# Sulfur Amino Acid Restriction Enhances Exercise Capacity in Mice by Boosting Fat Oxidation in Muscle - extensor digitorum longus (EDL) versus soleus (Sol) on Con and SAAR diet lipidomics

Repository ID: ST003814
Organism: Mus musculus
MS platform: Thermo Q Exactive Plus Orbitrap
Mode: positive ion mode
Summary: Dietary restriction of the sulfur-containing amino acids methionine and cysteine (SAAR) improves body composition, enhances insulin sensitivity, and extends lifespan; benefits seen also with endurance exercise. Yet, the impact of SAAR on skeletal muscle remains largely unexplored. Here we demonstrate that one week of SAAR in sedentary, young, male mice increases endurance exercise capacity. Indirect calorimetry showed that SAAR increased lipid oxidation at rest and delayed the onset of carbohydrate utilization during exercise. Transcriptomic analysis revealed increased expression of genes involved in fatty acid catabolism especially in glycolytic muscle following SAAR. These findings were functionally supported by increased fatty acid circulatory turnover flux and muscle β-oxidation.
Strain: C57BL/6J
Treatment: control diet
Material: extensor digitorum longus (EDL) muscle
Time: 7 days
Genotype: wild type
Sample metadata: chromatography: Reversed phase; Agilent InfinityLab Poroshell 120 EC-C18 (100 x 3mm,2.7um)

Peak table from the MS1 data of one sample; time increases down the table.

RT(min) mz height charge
19.74 778.590 8.2e5 -
19.76 881.832 5.9e5 -
19.76 263.237 4.5e5 -
19.76 996.859 3.6e5 -
19.78 602.522 1.6e6 1
19.78 963.812 1.5e6 1
19.78 970.843 1.4e6 1
19.78 897.927 1.2e6 -
19.78 972.799 8.6e5 1
19.78 517.403 4.0e5 1
19.78 637.624 3.4e5 1
19.78 977.829 2.9e5 -
19.78 520.348 2.6e5 -
19.78 337.273 2.6e5 -
19.78 790.836 2.3e5 -
19.81 903.740 1.4e6 1
19.81 900.650 7.8e5 -
19.81 523.472 6.9e5 1
19.81 709.026 2.5e5 -
19.83 910.785 1.6e6 -
19.83 881.759 1.2e6 1
19.83 864.803 8.3e5 1
19.83 894.814 5.4e5 1
19.83 779.594 5.4e5 -
19.83 822.003 3.6e5 -
19.83 929.795 2.8e5 -
19.83 343.295 2.3e5 -
19.83 805.726 2.2e5 -
19.85 827.709 3.2e5 -
19.85 546.400 2.5e5 -
19.85 964.910 2.4e5 -
19.88 551.504 1.4e6 -
19.88 847.976 1.1e6 1
19.88 853.725 1.1e6 1
19.88 849.552 9.5e5 -
19.88 831.745 8.5e5 1
19.88 936.802 8.3e5 -
19.88 962.839 6.7e5 1
19.88 992.863 6.5e5 -
19.88 718.646 3.7e5 -
19.90 890.818 1.8e6 1
19.90 920.828 1.5e6 1
19.90 849.566 1.1e6 1
19.90 948.855 9.5e5 1
19.90 994.881 4.8e5 -
19.90 958.842 4.8e5 1
19.90 650.005 2.4e5 -
19.92 974.817 9.3e5 1
19.92 734.774 2.5e5 -
19.92 482.405 2.4e5 -
19.92 564.374 2.2e5 -
19.95 810.755 1.5e6 1
19.95 552.507 6.1e5 -
19.95 438.378 2.3e5 -
19.97 875.608 1.7e6 1
19.97 939.813 1.6e6 1
19.97 858.761 7.0e5 -
19.99 873.958 1.5e6 -
19.99 879.739 1.2e6 1
19.99 916.813 5.5e5 -
19.99 988.855 5.2e5 1
19.99 948.877 4.6e5 -
19.99 579.526 3.4e5 -
20.02 946.843 1.6e6 1
20.02 875.618 1.6e6 1
20.02 974.875 1.1e6 1
20.02 873.972 1.1e6 -
20.02 857.760 7.8e5 -
20.04 876.607 7.3e5 -
20.04 962.892 4.0e5 -
20.04 531.419 3.7e5 -
20.04 605.500 2.0e5 -
20.09 972.859 1.7e6 -
20.09 906.758 1.0e6 -
20.09 666.599 4.4e5 -
20.09 602.471 2.6e5 1
20.09 468.389 2.3e5 -
20.11 763.671 3.0e5 -
20.11 563.504 2.5e5 -
20.13 965.829 1.8e6 1
20.13 902.672 8.6e5 -
20.13 921.729 4.5e5 -
20.13 501.408 3.5e5 -
20.13 718.646 3.3e5 -
20.13 937.806 3.0e5 -
20.13 901.115 2.9e5 -
20.13 817.760 2.5e5 -
20.13 549.597 2.5e5 -
20.16 883.775 1.3e6 1
20.16 899.942 1.2e6 -
20.16 973.862 1.1e6 -
20.16 902.660 6.4e5 -
20.16 880.778 4.0e5 -
20.16 484.269 3.1e5 -
20.16 962.818 3.1e5 -
20.16 566.624 3.0e5 -
20.16 599.503 2.9e5 -
20.16 806.760 2.9e5 -
20.16 767.779 2.5e5 -
20.18 905.757 1.4e6 -
20.18 871.760 5.3e5 -
20.18 790.873 3.0e5 -
20.18 756.699 2.7e5 -
20.18 754.433 2.6e5 -
20.18 385.329 2.5e5 -
20.18 601.467 2.2e5 -
20.18 567.626 2.2e5 -
20.18 837.523 2.1e5 -
20.20 976.832 1.7e6 1
20.20 996.897 1.2e6 1
20.20 807.574 7.6e5 -
20.20 788.752 4.9e5 -
20.20 589.519 4.1e5 -
20.20 782.571 3.8e5 -
20.20 896.829 3.5e5 -
20.20 758.570 3.2e5 -
20.20 791.876 3.0e5 -
20.20 829.726 2.8e5 -
20.20 767.678 2.7e5 -
20.20 482.405 2.6e5 -
20.23 851.569 7.2e5 -
20.23 907.795 4.9e5 -
20.23 832.775 4.7e5 -
20.23 867.821 3.6e5 -
20.23 532.348 2.4e5 -
20.25 892.834 1.9e6 1
20.25 922.844 1.7e6 1
20.25 855.740 1.4e6 1
20.25 938.818 1.0e6 -
20.25 950.871 1.0e6 1
20.25 849.997 9.7e5 1
20.25 851.589 9.2e5 -
20.25 833.760 8.8e5 1
20.25 964.852 5.0e5 1
20.25 748.790 3.0e5 -
20.25 438.379 2.5e5 -
20.25 791.707 2.5e5 -
20.25 316.284 2.3e5 -
20.27 466.259 2.8e5 -
20.27 762.804 2.2e5 -
20.27 732.688 2.1e5 -
20.30 941.828 1.9e6 1
20.30 878.627 8.3e5 -
20.30 665.596 7.5e5 1
20.30 549.488 3.7e5 -
20.32 875.972 1.5e6 -
20.32 881.755 1.3e6 1
20.32 859.776 1.0e6 -
20.32 877.622 8.6e5 -
20.32 976.889 8.4e5 1
20.32 990.869 5.5e5 -
20.32 313.273 3.1e5 -
20.32 800.763 2.1e5 -
20.34 877.634 1.5e6 1
20.34 918.830 5.4e5 -
20.34 702.649 5.4e5 -
20.34 732.661 2.0e5 -
20.37 742.671 1.3e6 1
20.37 614.483 2.1e5 -
20.39 886.795 6.3e5 -
20.39 903.129 2.9e5 -
20.39 502.337 2.1e5 -
20.41 975.878 1.2e6 -
20.41 690.618 8.0e5 1
20.41 944.846 5.1e5 -
20.41 339.289 4.0e5 -
20.41 991.872 3.5e5 -
20.41 806.758 2.5e5 -
20.46 907.771 1.8e6 1
20.46 901.950 1.4e6 -
20.46 967.843 1.3e6 1
20.46 885.793 6.0e5 -
20.46 670.633 2.1e5 -
20.46 903.506 2.0e5 -
20.48 974.875 1.6e6 -
20.48 880.777 4.0e5 1
20.48 762.807 2.7e5 -
20.48 458.348 2.1e5 -
20.48 512.416 2.1e5 -
20.50 601.519 1.3e6 1
20.50 904.685 7.6e5 -
20.50 580.640 4.9e5 1
20.50 901.939 4.6e5 -
20.50 938.818 3.2e5 -
20.50 563.613 2.8e5 -
20.50 804.719 2.2e5 -
20.50 488.322 2.1e5 -
20.53 832.776 7.5e5 1
20.53 808.775 7.4e5 1
20.53 629.550 4.7e5 1
20.53 536.343 2.2e5 -
20.53 923.747 2.2e5 -
20.55 998.912 1.7e6 1
20.55 882.792 1.7e6 1
20.55 978.849 1.4e6 1
20.55 791.705 4.8e5 1
20.55 906.792 4.4e5 1
20.55 591.535 3.9e5 -
20.55 964.832 3.1e5 1
20.55 833.889 2.2e5 -
20.57 933.788 1.0e6 1
20.57 949.647 2.2e5 -
20.60 895.775 3.5e5 -
20.62 834.792 1.9e6 1
20.62 884.807 9.8e5 1
20.62 940.832 7.7e5 -
20.62 934.822 7.6e5 1
20.64 908.864 1.2e6 1
20.64 594.655 1.2e6 1
20.64 858.792 9.0e5 1
20.64 577.628 6.6e5 1
20.64 921.790 3.4e5 -
20.64 966.849 2.8e5 -
20.64 794.723 2.1e5 -
20.67 857.757 3.5e5 1
20.67 692.634 2.5e5 -
20.69 910.818 8.7e5 1
20.69 920.846 2.9e5 -
20.71 883.773 1.4e6 1
20.71 579.535 1.1e6 1
20.74 577.519 1.1e6 -
20.74 950.875 5.3e5 1
20.74 877.988 2.8e5 -
20.76 886.823 7.9e5 1
20.78 605.551 1.9e6 1
20.78 903.963 3.3e5 -
20.83 976.891 7.4e5 1
20.83 969.863 5.2e5 -
20.85 631.566 5.5e5 -
20.85 809.780 2.7e5 -
